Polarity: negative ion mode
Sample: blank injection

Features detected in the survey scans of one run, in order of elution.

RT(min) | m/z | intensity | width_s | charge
26.92 | 280.235 | 8.4e4 | 12 | -
26.96 | 208.011 | 1.5e5 | 53 | -
26.96 | 270.026 | 1.3e5 | 46 | -
26.96 | 282.016 | 1.2e5 | 20 | -
26.96 | 303.037 | 1.2e5 | 18 | -
26.96 | 290.042 | 1.1e5 | 24 | -
26.96 | 257.238 | 1.1e5 | 16 | -
26.96 | 235.009 | 1.1e5 | 30 | -
26.99 | 212.010 | 1.6e5 | 64 | -
26.99 | 327.037 | 1.5e5 | 74 | -
26.99 | 174.980 | 1.5e5 | 10 | -
26.99 | 275.042 | 1.0e5 | 8 | -
27.02 | 208.038 | 1.4e5 | 10 | -
27.02 | 127.013 | 9.9e4 | 38 | -
27.06 | 237.015 | 1.4e5 | 30 | -
27.06 | 170.081 | 8.5e4 | 24 | -
27.09 | 80.010 | 1.5e5 | 74 | -
27.09 | 151.039 | 1.2e5 | 14 | -
27.09 | 311.042 | 1.1e5 | 40 | -
27.09 | 127.004 | 1.1e5 | 30 | -
27.09 | 248.580 | 1.0e5 | 10 | -
27.09 | 131.011 | 9.0e4 | 14 | -
27.13 | 156.065 | 1.7e5 | 68 | -
27.13 | 145.086 | 1.4e5 | 52 | -
27.13 | 211.007 | 1.1e5 | 26 | -
27.13 | 160.060 | 9.4e4 | 24 | -
27.13 | 122.006 | 8.4e4 | 16 | -
27.16 | 92.024 | 1.6e5 | 73 | -
27.16 | 95.024 | 1.4e5 | 12 | -
27.16 | 149.509 | 1.3e5 | 30 | -
27.16 | 138.029 | 1.3e5 | 26 | -
27.16 | 172.014 | 1.2e5 | 24 | -
27.16 | 259.010 | 1.2e5 | 42 | -
27.16 | 211.036 | 1.1e5 | 12 | -
27.16 | 116.927 | 8.8e4 | 10 | -
27.16 | 196.016 | 8.0e4 | 10 | -
27.19 | 218.023 | 1.3e5 | 38 | -
27.19 | 296.031 | 1.2e5 | 30 | -
27.19 | 258.005 | 9.8e4 | 26 | -
27.22 | 297.152 | 1.2e5 | 28 | -
27.22 | 199.096 | 1.1e5 | 28 | -
27.22 | 141.091 | 1.1e5 | 76 | -
27.22 | 238.046 | 1.1e5 | 33 | -
27.22 | 275.031 | 1.1e5 | 18 | -
27.22 | 126.904 | 8.0e4 | 20 | -
27.25 | 149.975 | 1.7e5 | 30 | -
27.25 | 140.070 | 1.6e5 | 48 | -
27.25 | 137.023 | 1.4e5 | 48 | -
27.25 | 238.107 | 1.4e5 | 102 | -
27.25 | 237.024 | 1.3e5 | 78 | -
27.25 | 150.004 | 8.4e4 | 28 | -
27.29 | 289.011 | 1.0e5 | 30 | -
27.32 | 375.048 | 1.3e5 | 78 | -
27.32 | 125.013 | 1.0e5 | 52 | -
27.32 | 317.053 | 8.3e4 | 16 | -
27.35 | 303.037 | 1.1e5 | 16 | -
27.35 | 116.985 | 1.1e5 | 18 | -
27.35 | 133.064 | 1.0e5 | 18 | -
27.35 | 294.016 | 8.8e4 | 12 | -
27.39 | 139.050 | 9.9e4 | 34 | -
27.39 | 214.036 | 7.8e4 | 12 | -
27.46 | 118.008 | 1.0e5 | 26 | -
27.49 | 149.009 | 1.4e5 | 36 | -
27.49 | 199.133 | 1.4e5 | 22 | -
27.49 | 167.008 | 1.1e5 | 38 | -
27.49 | 160.060 | 9.5e4 | 22 | -
27.49 | 208.044 | 8.1e4 | 14 | -
27.53 | 127.013 | 1.4e5 | 24 | -
27.53 | 126.054 | 1.1e5 | 34 | -
27.56 | 156.065 | 1.7e5 | 26 | -
27.56 | 142.014 | 1.5e5 | 76 | -
27.56 | 183.504 | 1.5e5 | 14 | -
27.56 | 142.022 | 1.4e5 | 56 | -
27.56 | 101.006 | 1.1e5 | 22 | -
27.56 | 200.172 | 1.0e5 | 20 | -
27.56 | 242.175 | 8.6e4 | 22 | -
27.62 | 125.006 | 1.1e5 | 22 | -
27.62 | 285.270 | 1.1e5 | 18 | -
27.62 | 393.058 | 8.7e4 | 8 | -
27.65 | 235.009 | 1.1e5 | 28 | -
27.65 | 131.034 | 1.0e5 | 16 | -
27.69 | 278.042 | 1.3e5 | 16 | -
27.69 | 302.015 | 1.1e5 | 18 | -
27.69 | 290.042 | 8.9e4 | 16 | -
27.69 | 112.022 | 8.6e4 | 18 | -
27.72 | 242.031 | 1.1e5 | 12 | -
27.76 | 220.177 | 1.3e5 | 16 | -
27.76 | 116.024 | 1.1e5 | 36 | -
